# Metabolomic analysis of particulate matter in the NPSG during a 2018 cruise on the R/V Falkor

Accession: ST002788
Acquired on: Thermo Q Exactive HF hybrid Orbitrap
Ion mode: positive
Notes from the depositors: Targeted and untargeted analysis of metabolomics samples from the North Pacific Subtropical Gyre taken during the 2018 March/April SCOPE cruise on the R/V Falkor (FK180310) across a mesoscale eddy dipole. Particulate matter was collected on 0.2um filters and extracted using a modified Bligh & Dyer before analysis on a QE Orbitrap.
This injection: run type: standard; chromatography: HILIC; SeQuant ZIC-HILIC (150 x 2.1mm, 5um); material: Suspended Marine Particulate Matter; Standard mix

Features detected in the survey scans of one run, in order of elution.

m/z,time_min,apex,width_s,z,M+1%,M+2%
274.274,9.79,6.5e4,38,-,-,-
213.149,9.79,6.5e4,48,-,-,-
138.055,9.79,6.4e4,17,-,-,-
163.098,9.79,6.3e4,55,-,-,-
153.077,9.79,6.1e4,23,-,-,-
149.096,9.79,5.9e4,109,-,-,-
169.134,9.79,5.8e4,86,-,-,-
285.170,9.79,5.7e4,34,-,-,-
277.199,9.79,5.4e4,34,-,-,-
283.154,9.79,5.4e4,78,-,-,-
336.326,9.79,5.2e4,11,-,-,-
399.970,9.79,5.2e4,9,-,-,-
172.097,9.79,5.2e4,11,-,-,-
310.988,9.79,5.1e4,13,-,-,-
242.223,9.79,5.0e4,19,-,-,-
246.134,9.79,4.7e4,31,-,-,-
332.207,9.79,4.6e4,15,-,-,-
264.144,9.81,8.5e4,37,-,-,-
147.113,9.81,4.4e4,30,-,-,-
177.127,9.81,4.2e4,24,-,-,-
153.128,9.81,3.6e4,10,-,-,-
458.116,9.82,1.5e5,23,-,-,-
306.118,9.82,1.1e5,11,-,-,-
226.180,9.82,4.7e4,8,-,-,-
183.161,9.82,4.2e4,21,-,-,-
450.078,9.84,1.7e5,12,1,32,-
212.103,9.84,1.2e5,11,-,-,-
170.093,9.84,1.1e5,13,-,-,-
152.057,9.84,7.6e4,14,-,-,-
301.165,9.84,4.2e4,34,-,-,-
123.142,9.84,3.5e4,9,-,-,-
281.110,9.85,6.3e4,10,-,-,-
409.051,9.85,4.3e4,5,-,-,-
108.056,9.85,4.3e4,12,-,-,-
555.021,9.85,4.2e4,5,-,-,-
119.069,9.85,3.7e4,6,-,-,-
376.233,9.87,5.4e4,56,-,-,-
229.107,9.87,4.6e4,32,-,-,-
242.127,9.88,6.6e4,14,-,-,-
140.997,9.90,4.5e4,14,-,-,-
